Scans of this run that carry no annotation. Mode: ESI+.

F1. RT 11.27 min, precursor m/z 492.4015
{60.0832, 2}
{102.1279, 100}
{251.0448, 3}
{307.1090, 6}
{363.1718, 13}
{419.2340, 8}
{475.2966, 15}
{492.4080, 44}

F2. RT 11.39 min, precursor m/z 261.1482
{88.1140, 7}
{98.9757, 100}
{99.9795, 31}
{107.0779, 13}
{139.9996, 31}
{140.0198, 4}
{141.0069, 8}
{141.0366, 19}
{141.0555, 4}
{151.0723, 4}
{158.9945, 8}
{159.0297, 7}
{159.0384, 9}
{159.9976, 15}
{160.0319, 9}
{160.0375, 10}
{160.0583, 9}
{174.0968, 6}
{177.0742, 2}
{184.0927, 8}
{200.0650, 4}
{200.9574, 7}
{201.0632, 30}
{201.0875, 7}
{219.1218, 2}
{220.0568, 2}
{220.0945, 7}
{226.1546, 21}
{242.9680, 22}
{243.1161, 7}
{244.1494, 2}

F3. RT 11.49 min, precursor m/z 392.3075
{57.0728, 2}
{71.0867, 3}
{121.0273, 2}
{149.0224, 100}
{150.0253, 52}
{167.0322, 12}
{168.0361, 6}
{279.1575, 4}
{280.1613, 8}

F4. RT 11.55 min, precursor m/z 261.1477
{91.0508, 4}
{98.9745, 100}
{99.9734, 23}
{99.9831, 13}
{100.0825, 3}
{112.9562, 5}
{139.9994, 11}
{140.9712, 7}
{141.0007, 25}
{141.0373, 18}
{159.0214, 3}
{159.0320, 19}
{159.0403, 10}
{159.9619, 4}
{159.9748, 17}
{159.9963, 18}
{160.0349, 18}
{160.0453, 14}
{200.0500, 7}
{201.0244, 4}
{201.0484, 2}
{201.0600, 7}
{201.0967, 17}
{201.1091, 13}
{203.0718, 7}
{220.0818, 7}
{226.1493, 7}
{226.1774, 4}
{226.1949, 9}
{242.9752, 7}

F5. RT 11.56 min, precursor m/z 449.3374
{59.0624, 100}
{341.3088, 5}
{366.2195, 17}

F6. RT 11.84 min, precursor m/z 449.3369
{59.0626, 100}
{102.1280, 2}
{366.1776, 14}
{366.2171, 10}

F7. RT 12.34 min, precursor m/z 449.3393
{59.0630, 32}
{449.3450, 100}

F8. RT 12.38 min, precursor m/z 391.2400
{57.0718, 2}
{71.0870, 3}
{113.1323, 2}
{121.0279, 2}
{149.0228, 100}
{167.0331, 13}
{261.1481, 2}
{279.1579, 8}

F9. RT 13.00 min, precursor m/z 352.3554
{84.0815, 1}
{86.0969, 1}
{87.0456, 1}
{88.1104, 1}
{101.0606, 1}
{102.1283, 1}
{115.0747, 1}
{127.0840, 1}
{197.1268, 1}
{223.1045, 1}
{251.1393, 1}
{269.1571, 1}
{269.1644, 1}
{310.1595, 1}
{310.1818, 1}
{335.2169, 2}
{335.2869, 1}
{352.3571, 100}

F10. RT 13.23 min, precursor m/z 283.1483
{84.0830, 2}
{96.9507, 10}
{102.9681, 22}
{114.9607, 100}
{127.0886, 3}
{139.0137, 3}
{162.9881, 10}
{163.0048, 2}
{163.0240, 14}
{171.0233, 24}
{181.0650, 2}
{181.9809, 3}
{182.0723, 2}
{196.1477, 4}
{223.0421, 3}
{223.0831, 4}
{223.1073, 8}
{224.0950, 3}
{227.0865, 23}
{241.0851, 3}
{241.1152, 5}
{241.1523, 5}
{241.1616, 2}
{264.9654, 4}
{266.1103, 4}
{266.1661, 4}

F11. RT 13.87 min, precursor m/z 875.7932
{575.5009, 11}
{576.5067, 20}
{577.5147, 11}
{578.5225, 15}
{601.5178, 9}
{602.5242, 20}
{604.5330, 3}
{815.6157, 1}
{815.6548, 2}
{857.6894, 1}
{857.7617, 1}
{858.7712, 3}
{875.7895, 100}

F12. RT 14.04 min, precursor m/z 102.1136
{58.0677, 12}
{60.0471, 100}
{60.0832, 28}
{72.0822, 2}
{74.0979, 8}

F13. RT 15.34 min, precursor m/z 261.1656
{98.9758, 100}
{99.9787, 22}
{139.9995, 16}
{140.9624, 2}
{141.0038, 17}
{141.0404, 7}
{142.0331, 3}
{158.9955, 7}
{159.0258, 6}
{159.0331, 19}
{159.9974, 6}
{160.0119, 2}
{160.0350, 20}
{200.0573, 3}
{201.0197, 4}
{201.0319, 3}
{201.0612, 12}
{201.0967, 5}
{220.0999, 3}
{226.1790, 4}
{242.9699, 14}
{244.1187, 2}
{244.1550, 3}

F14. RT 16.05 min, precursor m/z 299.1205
{57.0720, 3}
{96.9503, 15}
{130.9379, 84}
{153.0130, 5}
{180.9762, 8}
{187.0005, 100}
{238.9366, 5}
{243.0637, 37}

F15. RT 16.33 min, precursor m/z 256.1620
{59.0509, 6}
{77.0395, 5}
{84.0804, 11}
{85.0413, 14}
{88.0759, 2}
{89.0625, 3}
{102.0910, 3}
{105.0337, 26}
{113.9504, 22}
{117.0902, 2}
{119.0862, 3}
{127.0491, 2}
{127.0860, 36}
{133.0862, 3}
{154.9771, 30}
{155.0827, 7}
{163.0746, 72}
{171.0744, 5}
{173.0913, 3}
{173.1265, 3}
{183.1045, 3}
{195.9513, 15}
{196.0099, 3}
{196.1363, 3}
{197.0922, 8}
{197.1239, 7}
{214.1160, 8}
{214.1518, 16}
{214.1698, 2}
{215.0375, 3}
{221.1108, 3}
{221.1525, 3}
{239.0999, 3}
{239.1359, 100}
{239.2016, 6}
{256.1643, 81}

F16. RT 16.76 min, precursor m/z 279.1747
{54.9881, 2}
{98.9753, 100}
{121.0281, 3}
{149.0223, 78}
{158.9956, 42}
{159.0318, 63}
{167.0316, 2}
{173.0502, 3}
{201.0455, 30}
{205.0849, 6}
{219.0535, 18}
{219.0887, 18}

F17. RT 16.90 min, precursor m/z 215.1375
{69.9618, 8}
{71.9415, 6}
{89.0347, 12}
{113.0347, 3}
{113.9505, 100}
{131.0813, 24}
{131.9609, 11}
{154.9769, 73}
{155.0781, 3}
{156.0751, 4}
{173.0913, 4}
{173.1278, 47}
{173.9891, 4}
{174.0075, 6}
{198.1309, 5}
{215.1351, 21}

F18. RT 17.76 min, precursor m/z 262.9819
{82.9980, 13}
{101.0080, 17}
{101.9486, 3}
{104.9917, 41}
{105.0268, 1}
{111.0034, 1}
{142.9749, 1}
{143.0176, 8}
{143.0547, 24}
{162.0052, 1}
{162.0162, 1}
{180.9774, 6}
{203.0323, 1}
{203.0749, 9}
{203.1122, 17}
{262.9804, 100}

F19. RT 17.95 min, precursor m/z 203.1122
{82.9983, 100}
{101.0086, 73}
{101.9497, 9}
{102.0901, 16}
{111.0053, 13}
{128.9481, 8}
{142.9337, 3}
{143.0186, 15}
{143.0547, 69}
{143.0694, 14}
{161.0638, 2}
{161.0961, 11}
{161.9724, 4}
{203.1109, 25}

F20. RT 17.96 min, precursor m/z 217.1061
{54.9884, 7}
{54.9974, 3}
{96.9585, 2}
{98.9745, 100}
{111.0411, 4}
{114.9170, 26}
{115.9574, 6}
{116.1546, 3}
{128.0647, 4}
{138.9987, 4}
{154.9441, 3}
{155.0684, 23}
{156.9109, 3}
{156.9292, 10}
{157.0169, 35}
{157.0368, 5}
{157.0994, 4}
{159.0341, 4}
{171.1218, 5}
{173.0815, 19}
{174.9363, 7}
{198.9002, 6}
{199.0993, 3}
{200.1233, 6}
{217.1092, 46}

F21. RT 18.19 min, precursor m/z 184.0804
{58.0712, 2}
{59.0626, 4}
{71.9520, 5}
{82.9983, 100}
{84.0825, 6}
{101.0089, 46}
{101.1078, 11}
{101.9497, 9}
{111.0028, 6}
{119.0175, 5}
{124.0235, 62}
{124.0742, 2}
{125.1012, 4}
{142.0428, 5}
{142.0622, 6}
{142.0972, 6}
{142.9786, 2}
{143.0173, 9}
{143.0546, 43}
{161.0614, 2}
{167.1054, 3}
{184.0796, 24}

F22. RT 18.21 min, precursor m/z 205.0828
{56.9665, 4}
{83.9949, 7}
{84.9970, 100}
{87.0485, 17}
{103.0047, 8}
{103.0123, 46}
{108.0768, 8}
{118.0843, 5}
{118.9428, 17}
{122.9362, 11}
{124.0824, 12}
{128.9536, 9}
{144.0557, 16}
{145.0176, 33}
{145.0592, 42}
{145.0708, 29}
{149.0181, 19}
{152.0746, 10}
{160.9458, 13}
{163.0567, 29}
{163.9681, 13}
{169.9741, 27}
{170.0862, 17}
{170.9615, 24}
{186.9819, 11}
{186.9942, 11}
{187.1112, 28}

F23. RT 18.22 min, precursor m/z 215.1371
{56.9670, 5}
{69.9609, 8}
{71.9425, 13}
{89.0335, 29}
{89.0498, 7}
{91.0525, 5}
{98.9755, 24}
{102.0952, 4}
{112.9230, 52}
{113.0337, 5}
{113.9501, 74}
{114.0393, 6}
{127.0844, 12}
{128.0920, 4}
{131.0809, 71}
{131.9589, 16}
{145.0926, 5}
{154.9329, 70}
{154.9769, 73}
{155.0815, 12}
{155.9756, 9}
{156.0711, 9}
{156.9448, 10}
{157.0175, 6}
{172.9406, 14}
{172.9776, 14}
{173.0894, 5}
{173.1287, 100}
{174.0033, 7}
{196.9416, 19}
{197.0862, 4}
{197.1170, 3}
{198.0842, 6}
{198.1299, 16}
{198.1448, 6}
{215.1367, 37}

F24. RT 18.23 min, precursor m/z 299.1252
{57.0718, 5}
{96.9513, 12}
{119.0883, 2}
{123.0813, 2}
{130.9377, 78}
{136.9236, 4}
{152.9139, 3}
{153.0105, 8}
{154.9138, 3}
{156.8927, 2}
{172.9741, 6}
{180.9748, 3}
{187.0010, 100}
{194.9248, 4}
{196.9192, 3}
{196.9594, 5}
{216.9494, 23}
{216.9724, 7}
{238.8912, 3}
{238.9828, 3}
{240.9490, 8}
{240.9835, 5}
{243.0598, 36}
{243.0790, 12}
{257.0750, 6}
{257.1473, 3}
{257.9672, 12}
{263.1918, 2}
{280.9269, 2}
{280.9896, 3}
{281.2451, 3}

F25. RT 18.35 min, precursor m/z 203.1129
{60.0475, 5}
{82.9981, 100}
{101.0084, 58}
{101.0231, 9}
{101.9503, 6}
{102.0088, 2}
{102.0910, 17}
{102.9586, 2}
{119.0171, 2}
{123.0795, 3}
{125.0212, 3}
{143.0199, 11}
{143.0548, 68}
{161.0663, 2}
{161.0992, 5}
{161.9654, 9}
{203.1113, 27}

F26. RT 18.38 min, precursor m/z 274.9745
{54.9869, 5}
{98.9764, 19}
{112.9219, 5}
{113.9482, 10}
{114.9494, 2}
{152.9223, 2}
{154.9315, 21}
{154.9726, 11}
{155.0075, 2}
{157.0152, 2}
{172.9044, 5}
{175.0192, 2}
{196.9426, 9}
{214.8558, 2}
{214.9157, 4}
{214.9586, 18}
{214.9805, 5}
{215.0302, 6}
{215.0497, 2}
{215.1290, 2}
{215.1559, 2}
{216.1280, 2}
{216.9439, 3}
{256.1600, 4}
{256.9309, 4}
{256.9654, 100}
{256.9931, 8}
{257.0050, 5}
{257.0599, 3}
{258.0770, 5}
{274.9761, 5}

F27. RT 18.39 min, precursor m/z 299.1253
{57.0724, 4}
{96.9505, 22}
{98.9732, 3}
{130.9381, 86}
{140.9753, 2}
{152.9173, 3}
{153.0034, 2}
{153.0185, 3}
{154.9244, 3}
{158.9436, 4}
{180.9068, 3}
{180.9777, 9}
{181.0055, 3}
{186.9998, 100}
{187.0245, 6}
{194.9267, 14}
{196.9254, 3}
{210.8681, 3}
{216.9488, 23}
{234.9672, 3}
{238.9203, 3}
{238.9497, 4}
{238.9796, 7}
{239.0153, 3}
{239.0359, 2}
{240.9425, 9}
{240.9809, 4}
{243.0630, 45}
{254.9822, 4}
{256.9796, 6}
{257.1459, 6}
{257.9685, 11}
{263.2360, 3}
{280.9611, 4}
{281.2517, 4}
{299.1287, 73}

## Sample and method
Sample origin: Homo sapiens
Study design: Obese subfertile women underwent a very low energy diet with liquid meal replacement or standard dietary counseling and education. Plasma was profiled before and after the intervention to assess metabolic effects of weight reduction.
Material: plasma
Title: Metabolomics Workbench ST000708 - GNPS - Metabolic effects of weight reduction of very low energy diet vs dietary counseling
